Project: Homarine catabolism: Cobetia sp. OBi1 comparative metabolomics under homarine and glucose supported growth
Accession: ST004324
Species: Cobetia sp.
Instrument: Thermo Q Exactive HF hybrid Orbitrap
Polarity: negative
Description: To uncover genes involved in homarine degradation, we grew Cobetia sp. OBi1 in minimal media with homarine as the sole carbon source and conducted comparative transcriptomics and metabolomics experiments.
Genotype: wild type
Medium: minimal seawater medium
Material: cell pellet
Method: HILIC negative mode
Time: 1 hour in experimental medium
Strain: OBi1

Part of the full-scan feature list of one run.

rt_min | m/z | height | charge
11.98 | 189.078 | 1.2e5 | -
11.98 | 177.078 | 1.1e5 | -
11.98 | 275.108 | 9.0e4 | -
11.98 | 296.087 | 8.5e4 | -
11.98 | 133.040 | 8.4e4 | -
11.98 | 89.013 | 6.7e4 | -
11.98 | 216.089 | 6.6e4 | -
11.98 | 192.988 | 6.4e4 | -
11.98 | 248.079 | 6.0e4 | -
11.98 | 164.082 | 4.4e4 | -
11.98 | 135.030 | 3.4e4 | -
11.98 | 304.115 | 3.3e4 | -
12.00 | 194.940 | 2.1e5 | -
12.00 | 320.995 | 7.4e4 | -
12.00 | 171.019 | 3.8e4 | -
12.02 | 245.114 | 1.2e5 | -
12.02 | 61.998 | 1.1e5 | -
12.02 | 61.017 | 5.0e4 | -
12.02 | 398.973 | 3.9e4 | -
12.02 | 61.009 | 3.6e4 | -
12.04 | 105.935 | 1.3e5 | -
12.04 | 169.011 | 5.2e4 | -
12.04 | 171.139 | 4.9e4 | -
12.04 | 251.003 | 3.6e4 | -
12.07 | 120.037 | 1.6e5 | -
12.07 | 328.981 | 5.0e4 | -
12.09 | 99.008 | 2.6e5 | -
12.09 | 316.046 | 2.1e5 | -
12.09 | 110.035 | 2.1e5 | -
12.09 | 102.027 | 1.9e5 | -
12.09 | 138.067 | 1.8e5 | -
12.09 | 186.078 | 1.6e5 | -
12.09 | 107.024 | 1.6e5 | -
12.09 | 177.078 | 1.2e5 | -
12.09 | 96.008 | 1.2e5 | -
12.09 | 189.078 | 1.0e5 | -
12.09 | 148.112 | 9.6e4 | -
12.09 | 337.056 | 9.3e4 | -
12.09 | 134.046 | 8.7e4 | -
12.09 | 286.912 | 8.7e4 | -
12.09 | 61.027 | 5.8e4 | -
12.09 | 99.055 | 5.3e4 | -
12.09 | 191.057 | 3.6e4 | -
12.09 | 84.990 | 3.4e4 | -
12.09 | 123.008 | 3.1e4 | -
12.10 | 78.918 | 2.8e5 | -
12.10 | 132.867 | 1.8e5 | -
12.10 | 210.932 | 1.6e5 | -
12.10 | 134.864 | 1.0e5 | -
12.10 | 156.996 | 8.6e4 | -
12.10 | 346.872 | 8.6e4 | -
12.10 | 152.046 | 6.0e4 | -
12.10 | 167.997 | 5.7e4 | -
12.10 | 68.024 | 4.7e4 | -
12.10 | 169.098 | 4.6e4 | -
12.10 | 325.033 | 3.3e4 | -
12.10 | 127.014 | 3.1e4 | -
12.12 | 158.016 | 6.8e4 | -
12.12 | 227.088 | 5.8e4 | -
12.12 | 120.031 | 3.7e4 | -
12.14 | 313.045 | 8.3e4 | -
12.15 | 61.002 | 2.8e5 | -
12.15 | 170.009 | 1.5e5 | -
12.15 | 61.017 | 8.6e4 | -
12.15 | 192.998 | 8.4e4 | -
12.15 | 103.998 | 7.3e4 | -
12.15 | 401.006 | 4.5e4 | -
12.15 | 80.974 | 3.2e4 | -
12.17 | 231.099 | 1.3e5 | -
12.17 | 345.011 | 6.9e4 | -
12.17 | 246.968 | 5.3e4 | -
12.17 | 93.019 | 4.5e4 | -
12.17 | 239.140 | 3.3e4 | -
12.19 | 324.946 | 4.3e4 | -
12.19 | 142.980 | 3.2e4 | -
12.21 | 302.534 | 1.8e5 | 2
12.21 | 233.078 | 4.4e4 | -
12.21 | 206.988 | 3.9e4 | -
12.22 | 318.980 | 9.4e4 | -
12.22 | 166.996 | 8.8e4 | -
12.22 | 396.957 | 7.4e4 | -
12.22 | 290.044 | 3.3e4 | -
12.24 | 141.066 | 2.8e5 | -
12.24 | 80.916 | 2.1e5 | -
12.24 | 215.033 | 1.1e5 | -
12.24 | 212.019 | 7.2e4 | -
12.24 | 197.022 | 6.4e4 | -
12.24 | 334.034 | 4.8e4 | -
12.24 | 157.061 | 4.8e4 | -
12.24 | 178.071 | 4.6e4 | -
12.24 | 154.086 | 3.1e4 | -
12.24 | 311.169 | 3.0e4 | -
12.26 | 61.001 | 2.0e5 | -
12.26 | 66.009 | 1.6e5 | -
12.26 | 76.003 | 8.6e4 | -
12.26 | 94.963 | 3.9e4 | -
12.27 | 163.062 | 2.6e5 | -
12.27 | 122.035 | 1.7e5 | -
12.27 | 111.019 | 1.2e5 | -
12.27 | 121.040 | 8.2e4 | -
